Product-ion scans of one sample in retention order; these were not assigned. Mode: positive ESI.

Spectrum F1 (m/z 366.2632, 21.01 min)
# m/z;RelativeIntensity [%]
177.154;7
181.224;7
212.253;8
273.220;6
278.027;6
279.288;13
280.957;13
282.043;10
295.228;8
303.084;5
306.310;9
307.209;17
308.346;8
310.265;6
320.279;30
321.379;13
322.302;7
324.337;15
330.170;9
331.367;30
348.161;62
349.395;100

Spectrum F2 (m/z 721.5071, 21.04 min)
# m/z;RelativeIntensity [%]
279.013;14
284.139;24
373.063;12
423.266;12
480.080;12
493.327;15
496.240;13
507.424;12
521.272;13
533.322;19
585.077;22
589.616;33
617.242;18
635.745;55
636.550;61
658.308;30
661.475;95
663.278;52
685.506;49
686.317;21
702.652;31
703.672;100

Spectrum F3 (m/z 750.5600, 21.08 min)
# m/z;RelativeIntensity [%]
494.286;3
607.276;11
617.453;4
652.601;3
663.374;100
664.548;6
665.329;7
665.951;6
668.537;8
686.354;6
687.539;6
689.716;9
690.584;6
692.376;15
705.578;4
714.582;6
715.547;5
724.088;5
725.915;4
731.673;8
732.552;24
733.503;15

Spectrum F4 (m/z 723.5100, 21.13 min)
# m/z;RelativeIntensity [%]
269.196;3
291.204;3
309.298;9
385.241;6
559.496;3
579.389;5
593.467;3
608.407;8
637.198;5
638.097;13
641.261;5
649.803;3
659.861;6
661.078;6
663.362;59
664.447;71
665.375;7
666.185;3
679.164;4
686.988;3
705.343;100
706.419;43

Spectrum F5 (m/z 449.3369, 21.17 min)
# m/z;RelativeIntensity [%]
107.966;83
152.002;100
207.793;85
227.071;80
278.838;89
357.145;93
425.889;79
443.879;81
443.923;75
446.255;79

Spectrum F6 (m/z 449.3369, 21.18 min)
# m/z;RelativeIntensity [%]
195.079;6
251.076;6
347.208;6
353.324;6
361.214;7
364.087;5
371.231;7
386.131;6
387.253;6
389.238;17
390.169;6
391.293;18
393.177;5
403.228;6
404.945;8
408.073;6
413.210;10
431.294;100
432.361;10
433.115;7
438.232;5
440.312;13

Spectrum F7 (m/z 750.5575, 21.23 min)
# m/z;RelativeIntensity [%]
255.148;9
493.676;10
607.498;10
613.937;12
629.625;7
663.652;92
664.617;11
665.424;23
666.429;10
669.675;8
686.769;13
687.471;12
689.652;23
690.556;21
692.419;18
697.520;9
715.581;14
720.580;8
731.866;12
732.562;55
733.762;11
750.555;100

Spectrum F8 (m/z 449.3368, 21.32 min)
# m/z;RelativeIntensity [%]
134.124;89
153.982;100
431.339;81

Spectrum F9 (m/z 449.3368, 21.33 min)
# m/z;RelativeIntensity [%]
108.992;7
165.179;7
265.120;7
291.315;5
321.305;6
346.361;6
347.247;5
365.110;8
371.205;5
375.332;8
385.915;7
389.191;37
390.164;6
391.303;26
403.350;9
407.269;7
413.404;8
419.203;10
431.412;100
432.295;25
438.306;6
440.528;15

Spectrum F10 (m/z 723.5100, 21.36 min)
# m/z;RelativeIntensity [%]
110.143;26
113.072;24
133.086;100
177.114;41
215.123;29
243.749;26
247.204;65
309.282;50
310.283;32
359.986;28
372.804;28
468.214;29
559.519;49
650.683;33
707.324;27

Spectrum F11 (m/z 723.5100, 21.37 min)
# m/z;RelativeIntensity [%]
309.300;4
450.289;5
559.464;9
575.383;4
617.691;5
638.081;15
639.011;9
645.557;4
649.473;5
659.936;4
661.436;5
662.730;13
663.525;19
664.425;20
665.437;9
677.494;4
687.577;8
688.488;5
692.270;4
696.341;7
705.367;81
706.391;100

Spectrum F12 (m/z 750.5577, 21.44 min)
# m/z;RelativeIntensity [%]
390.230;18
493.387;19
574.648;16
609.581;25
652.611;39
663.465;62
665.150;54
665.863;29
669.395;23
672.644;19
686.673;19
687.526;35
690.405;86
691.581;24
692.506;38
705.938;21
714.430;26
715.527;29
731.767;48
732.552;100
733.524;47
741.006;20

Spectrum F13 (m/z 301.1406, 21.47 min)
# m/z;RelativeIntensity [%]
161.086;3
170.999;5
227.170;10
240.158;100
241.013;12
243.040;7
273.216;4
282.276;5
283.185;26
284.283;11

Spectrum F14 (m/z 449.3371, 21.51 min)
# m/z;RelativeIntensity [%]
155.103;13
183.209;5
263.189;5
285.011;6
323.330;6
337.198;6
349.185;7
365.122;7
367.048;8
386.156;9
386.812;11
389.229;33
391.423;15
403.311;16
405.290;7
407.292;7
413.258;12
419.317;8
431.275;100
432.284;27
433.204;10
440.519;21

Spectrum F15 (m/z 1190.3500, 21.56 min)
# m/z;RelativeIntensity [%]
537.427;14
655.607;17
736.460;13
815.573;21
1021.071;23
1033.867;17
1043.040;12
1069.428;20
1087.015;15
1101.824;15
1105.213;78
1127.541;68
1129.722;52
1132.651;12
1143.211;34
1148.220;16
1156.050;12
1169.922;24
1171.867;100
1172.848;61
1173.471;18
1188.703;20

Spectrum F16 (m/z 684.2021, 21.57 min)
# m/z;RelativeIntensity [%]
147.066;7
149.045;31
167.056;4
207.033;8
221.085;46
223.064;8
225.043;30
239.095;16
266.999;8
281.051;20
285.010;20
295.103;3
299.062;14
341.018;100
355.071;72
359.029;82
400.985;18
415.038;3
418.996;6
429.089;45
475.004;8
489.057;3

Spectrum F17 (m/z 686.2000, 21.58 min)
# m/z;RelativeIntensity [%]
147.066;16
149.045;53
221.085;70
222.085;19
223.080;25
225.044;51
239.095;23
281.052;21
285.010;23
341.018;95
342.019;57
343.016;100
355.070;66
356.071;36
357.068;74
359.029;71
360.029;39
361.026;79
402.983;19
429.089;28
430.091;18
431.087;55

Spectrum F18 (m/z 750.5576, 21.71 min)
# m/z;RelativeIntensity [%]
283.239;14
494.498;19
556.200;11
613.844;12
636.182;11
663.374;52
665.175;38
666.092;10
669.408;24
687.276;49
689.410;13
690.448;49
691.515;11
692.381;30
705.874;12
707.682;15
708.729;14
714.194;25
715.528;20
720.190;26
732.425;100
733.648;51

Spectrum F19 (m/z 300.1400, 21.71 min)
# m/z;RelativeIntensity [%]
81.079;7
145.011;3
180.138;5
195.111;3
214.199;18
240.145;4
241.920;5
249.196;4
264.261;6
268.275;4
282.183;20
283.255;100

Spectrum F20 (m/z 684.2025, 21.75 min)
# m/z;RelativeIntensity [%]
147.066;7
149.045;32
167.056;4
207.033;8
221.085;46
223.064;7
225.043;28
239.096;14
266.999;9
281.052;16
285.010;19
295.104;3
299.062;14
324.987;3
341.018;100
355.070;66
359.029;82
400.985;20
418.996;5
429.089;40
475.004;7
569.401;8

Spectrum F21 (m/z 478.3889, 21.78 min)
# m/z;RelativeIntensity [%]
122.990;5
167.923;7
241.086;7
297.260;7
329.166;5
343.118;5
347.288;6
349.249;7
357.019;5
391.148;10
392.872;8
414.914;8
418.183;22
419.138;27
420.264;15
435.179;7
437.102;8
460.205;100
461.242;48
462.358;5
469.452;6
478.387;13

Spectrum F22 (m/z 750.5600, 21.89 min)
# m/z;RelativeIntensity [%]
412.238;13
441.279;11
493.307;11
494.502;12
587.584;15
652.588;22
663.229;32
665.064;31
665.883;12
669.445;13
672.928;11
687.378;32
689.216;12
690.414;25
692.390;40
706.485;14
707.464;100
714.554;11
715.421;19
731.689;30
732.643;91
733.734;20

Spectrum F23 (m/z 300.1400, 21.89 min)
# m/z;RelativeIntensity [%]
102.123;14
127.109;8
142.975;25
146.146;6
167.791;32
192.243;24
210.188;29
214.991;20
220.232;12
241.086;18
242.225;14
245.279;6
258.185;14
264.823;13
272.306;27
282.232;100
283.213;87

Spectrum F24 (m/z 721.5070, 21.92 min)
# m/z;RelativeIntensity [%]
465.348;42
481.276;25
483.266;40
493.340;26
533.323;26
551.493;26
585.397;27
591.193;23
595.301;36
636.172;73
637.072;32
643.531;30
647.364;36
661.083;100
661.792;38
663.283;22
685.431;78
686.559;28
694.530;45
702.547;47
703.567;89
704.479;61

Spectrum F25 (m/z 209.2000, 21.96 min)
# m/z;RelativeIntensity [%]
139.026;13
148.969;91
166.985;64
182.151;14
190.976;100

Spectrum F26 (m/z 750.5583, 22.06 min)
# m/z;RelativeIntensity [%]
283.136;11
364.228;14
448.357;11
494.214;12
539.175;11
614.203;11
648.184;22
652.455;19
663.385;49
665.170;61
686.665;14
687.496;27
690.286;71
692.320;40
694.399;10
707.571;11
709.277;9
714.315;25
715.391;36
723.455;9
732.328;100
733.271;37

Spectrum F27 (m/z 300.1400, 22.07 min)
# m/z;RelativeIntensity [%]
97.040;4
119.026;3
139.038;15
154.151;9
170.853;8
177.104;15
196.033;7
214.077;54
237.030;24
240.807;34
243.117;5
245.202;3
258.142;26
261.100;8
268.113;5
270.245;6
283.313;100

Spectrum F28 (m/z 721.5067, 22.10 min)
# m/z;RelativeIntensity [%]
153.078;19
442.189;14
465.302;31
469.253;18
489.689;24
521.489;14
589.495;30
595.192;15
607.508;15
636.318;59
637.098;23
647.607;15
661.305;89
662.990;32
663.635;19
665.449;19
676.919;14
685.332;37
686.244;27
702.619;57
703.581;100
704.511;83

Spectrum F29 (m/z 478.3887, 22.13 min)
# m/z;RelativeIntensity [%]
168.084;10
241.154;10
297.173;8
347.333;10
349.211;9
357.174;13
382.304;7
391.343;15
393.051;13
394.069;10
397.179;6
418.163;14
419.182;33
420.080;9
421.223;6
437.143;13
438.085;7
442.271;10
443.233;23
446.076;7
460.210;100
461.324;56

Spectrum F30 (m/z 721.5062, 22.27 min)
# m/z;RelativeIntensity [%]
227.132;11
367.445;11
449.410;9
463.396;11
465.407;28
479.111;11
549.272;10
586.263;10
591.438;13
595.439;23
636.313;51
637.019;13
658.295;19
661.366;77
662.276;12
663.551;47
673.663;14
685.636;18
694.669;21
702.722;33
703.559;100
704.570;27

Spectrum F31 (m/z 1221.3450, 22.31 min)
# m/z;RelativeIntensity [%]
555.298;11
563.316;14
751.459;17
950.644;13
969.901;28
970.677;24
1060.664;13
1086.329;20
1090.211;20
1099.974;18
1122.795;12
1136.839;30
1137.489;32
1159.951;19
1162.532;27
1173.387;54
1177.674;31
1178.937;12
1180.014;36
1185.996;41
1192.512;16
1203.880;100

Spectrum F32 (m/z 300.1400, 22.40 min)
# m/z;RelativeIntensity [%]
76.009;9
159.011;82
177.025;11
188.230;9
201.178;11
215.098;6
220.115;8
239.222;17
240.282;17
240.966;5
241.907;28
243.143;46
253.272;18
256.104;16
258.286;10
264.272;35
265.321;30
272.239;8
282.242;90
283.150;100
283.786;14

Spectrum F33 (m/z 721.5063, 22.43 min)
# m/z;RelativeIntensity [%]
220.176;18
343.126;21
465.298;15
483.363;19
590.664;23
595.311;24
603.418;17
617.487;20
621.205;18
633.554;21
636.282;25
637.146;20
656.615;18
659.620;17
661.429;100
662.135;17
663.297;24
685.487;60
694.524;30
702.645;54
703.524;92
704.437;75

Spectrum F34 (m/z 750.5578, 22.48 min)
# m/z;RelativeIntensity [%]
494.339;9
523.507;8
629.499;14
652.402;9
663.396;33
665.373;30
666.170;13
669.475;20
676.527;8
687.481;39
689.737;25
690.460;37
691.479;17
692.501;22
704.432;11
707.860;13
714.391;22
715.517;39
731.465;16
732.543;100
733.515;38
741.342;9

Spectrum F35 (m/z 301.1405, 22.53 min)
# m/z;RelativeIntensity [%]
109.107;4
119.023;5
125.986;4
163.959;18
170.137;16
171.072;8
178.019;5
206.031;24
231.270;4
234.096;6
241.221;100
242.059;18
243.024;21
244.257;12
245.171;30
246.184;17
258.296;6
260.923;17
261.905;5
272.702;17
284.295;31
285.048;7

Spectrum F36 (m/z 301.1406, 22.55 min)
# m/z;RelativeIntensity [%]
175.013;5
211.270;4
240.264;100
241.131;10
241.904;3
245.065;20
255.049;11
258.149;3
280.260;3
283.166;27

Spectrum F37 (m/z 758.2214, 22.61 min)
# m/z;RelativeIntensity [%]
147.066;15
149.045;63
167.056;9
207.033;9
221.085;49
223.064;4
225.043;30
239.095;16
266.999;6
281.051;100
285.010;13
299.062;75
326.966;12
341.018;68
344.977;17
355.070;50
359.029;56
400.985;6
415.037;60
429.089;19
475.004;8
503.108;5

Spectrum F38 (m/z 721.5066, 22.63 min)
# m/z;RelativeIntensity [%]
383.159;13
423.331;13
443.259;17
479.445;19
483.341;22
497.288;15
535.455;13
553.394;13
573.395;12
574.705;19
595.384;20
636.326;58
637.717;13
661.377;87
663.413;23
675.638;16
685.674;55
686.535;17
694.658;21
702.829;51
703.485;100
704.669;67

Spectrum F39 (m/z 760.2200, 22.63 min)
# m/z;RelativeIntensity [%]
147.066;25
149.045;93
221.085;63
225.043;38
239.095;20
281.051;100
282.052;41
283.049;47
299.062;79
300.062;31
301.059;38
341.018;60
342.018;30
343.016;47
355.070;43
357.068;32
359.029;48
360.029;24
361.026;40
415.037;38
416.038;27
417.035;51

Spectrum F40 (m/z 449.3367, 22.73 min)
# m/z;RelativeIntensity [%]
123.072;7
151.181;6
165.064;6
295.344;6
299.263;8
307.169;8
343.210;8
361.279;8
369.227;7
371.425;7
389.188;34
390.118;9
391.130;17
403.482;16
407.450;13
413.360;10
421.234;9
430.731;20
431.426;100
432.481;9
438.666;6
440.720;37

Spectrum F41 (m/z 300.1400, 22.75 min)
# m/z;RelativeIntensity [%]
112.962;8
187.024;20
200.220;7
211.924;12
213.178;11
214.963;20
225.010;22
240.218;26
240.936;51
254.038;23
266.107;5
272.299;35
282.197;99
283.256;100

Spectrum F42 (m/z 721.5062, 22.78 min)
# m/z;RelativeIntensity [%]
465.347;27
479.329;21
495.336;13
537.578;19
551.372;17
559.530;14
574.434;13
589.070;27
636.294;50
637.017;13
647.350;13
649.410;16
660.811;15
661.577;90
663.035;33
676.707;17
685.614;61
686.784;24
694.644;28
702.536;37
703.532;100
704.481;79

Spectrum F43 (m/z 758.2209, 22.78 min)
# m/z;RelativeIntensity [%]
147.066;16
149.045;64
167.055;9
184.074;3
207.032;8
221.085;48
225.043;32
239.095;17
266.998;6
281.051;100
285.010;13
299.062;73
326.965;10
341.018;71
344.977;16
355.070;48
359.029;56
400.986;5
415.037;59
429.089;18
475.007;6
503.110;4

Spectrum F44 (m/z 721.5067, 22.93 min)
# m/z;RelativeIntensity [%]
91.016;60
103.140;65
121.989;69
179.975;71
221.005;71
252.934;75
371.165;100
407.224;77
460.108;64
583.686;66
667.492;87

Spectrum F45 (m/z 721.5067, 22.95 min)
# m/z;RelativeIntensity [%]
465.238;24
483.289;16
493.459;17
537.444;20
585.112;31
595.342;28
623.323;17
636.357;42
643.599;17
647.589;21
657.831;17
659.434;23
661.418;100
662.228;18
663.369;27
665.539;20
685.405;57
686.580;34
694.538;24
702.634;41
703.542;86
704.463;95

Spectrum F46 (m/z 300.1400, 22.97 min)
# m/z;RelativeIntensity [%]
137.145;13
152.063;23
162.182;17
166.073;33
168.100;30
195.185;9
198.998;25
202.045;7
239.978;52
241.001;29
242.189;56
244.279;15
245.127;5
256.209;6
258.084;22
259.170;8
282.313;43
283.246;100

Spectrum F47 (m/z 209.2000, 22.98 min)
# m/z;RelativeIntensity [%]
100.138;3
139.062;11
148.944;100
166.926;51
182.170;13
190.995;100

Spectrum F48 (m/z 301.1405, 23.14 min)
# m/z;RelativeIntensity [%]
132.910;7
171.087;3
173.178;5
179.077;7
240.284;100
241.027;16
242.239;4
245.091;7
255.256;11
258.865;6
259.913;5
270.931;4
283.251;9
284.173;13

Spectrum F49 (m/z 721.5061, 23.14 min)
# m/z;RelativeIntensity [%]
99.898;75
110.923;86
119.113;85
126.827;95
128.069;91
157.828;82
256.058;81
330.867;91
431.272;85
640.982;97
697.007;100

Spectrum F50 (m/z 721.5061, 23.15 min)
# m/z;RelativeIntensity [%]
357.050;14
435.298;14
465.334;28
483.275;13
509.396;13
533.316;14
551.281;16
607.461;24
635.748;16
636.521;34
645.494;13
654.590;14
661.263;100
663.431;41
675.787;18
677.598;15
685.398;46
686.578;16
694.500;21
702.531;32
703.465;97
704.523;65

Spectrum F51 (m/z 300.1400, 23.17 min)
# m/z;RelativeIntensity [%]
90.059;9
93.048;9
129.051;11
164.135;27
183.190;24
184.069;34
199.014;29
207.068;19
208.022;14
211.934;43
225.266;11
230.151;47
241.080;83
243.140;66
245.105;35
253.250;14
254.110;22
255.128;17
256.290;21
259.298;14
272.193;61
283.347;100

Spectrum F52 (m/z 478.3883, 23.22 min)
# m/z;RelativeIntensity [%]
136.997;6
167.965;8
297.176;13
343.062;8
349.193;7
357.042;6
361.129;7
363.904;6
391.180;17
393.105;7
405.232;7
415.125;16
418.355;23
419.221;19
420.180;17
436.361;10
437.153;8
438.025;10
442.540;8
446.184;8
460.144;100
461.281;77

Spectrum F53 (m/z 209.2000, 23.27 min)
# m/z;RelativeIntensity [%]
139.114;13
148.992;100
153.134;4
166.961;55
182.166;15
191.079;85

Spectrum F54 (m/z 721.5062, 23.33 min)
# m/z;RelativeIntensity [%]
373.197;9
465.396;13
493.340;10
523.458;10
573.585;10
595.406;16
623.345;10
636.296;44
637.123;14
658.495;12
660.487;13
661.470;71
662.431;15
663.388;21
674.807;10
675.657;9
685.434;21
686.533;22
694.538;21
702.695;45
703.565;100
704.464;31

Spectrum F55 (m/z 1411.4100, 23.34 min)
# m/z;RelativeIntensity [%]
937.717;30
1044.207;33
1059.296;22
1063.628;48
1177.800;27
1198.027;30
1200.898;23
1242.080;76
1275.437;44
1298.344;22
1319.140;31
1326.464;28
1336.309;27
1342.891;33
1348.058;26
1353.315;65
1374.633;53
1377.618;24
1381.677;64
1388.605;64
1393.015;33
1393.844;100

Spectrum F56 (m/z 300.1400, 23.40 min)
# m/z;RelativeIntensity [%]
81.037;5
101.011;10
123.044;7
128.022;5
153.193;14
155.802;17
168.115;55
173.202;27
224.961;4
241.055;49
254.194;30
259.047;12
265.142;7
281.017;11
282.355;100

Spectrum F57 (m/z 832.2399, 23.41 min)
# m/z;RelativeIntensity [%]
147.066;8
149.045;31
167.056;4
207.033;5
221.085;47
225.043;17
239.095;16
267.000;10
281.052;45
285.010;20
299.062;34
326.967;5
341.018;26
344.977;8
355.071;100
359.029;19
400.985;13
415.037;25
418.996;4
429.089;7

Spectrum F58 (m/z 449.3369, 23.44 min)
# m/z;RelativeIntensity [%]
100.864;88
130.173;81
166.956;80
168.907;89
191.833;91
255.884;91
262.750;88
283.156;100
389.129;89

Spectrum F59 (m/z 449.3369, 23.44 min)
# m/z;RelativeIntensity [%]
179.223;8
254.190;6
335.220;8
351.339;6
361.358;8
364.173;6
373.369;9
375.299;11
385.364;5
389.305;34
390.328;11
391.258;24
403.351;12
407.226;6
408.210;13
413.387;11
421.498;13
431.347;100
432.333;22
437.065;6
440.115;15
441.026;14

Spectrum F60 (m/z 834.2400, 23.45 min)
# m/z;RelativeIntensity [%]
147.066;13
149.045;59
221.085;73
222.085;16
223.081;16
225.043;26
239.095;22
281.051;60
282.052;19
283.049;22
285.010;29
299.062;45
300.062;16
301.059;17
341.018;24
343.016;16
355.070;100
356.071;48
357.068;65
359.029;19
415.038;20
417.035;21

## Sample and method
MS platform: LTQ Velos ETD
Run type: blank
Method: LC-MS/MS lipidomics positive mode
Project: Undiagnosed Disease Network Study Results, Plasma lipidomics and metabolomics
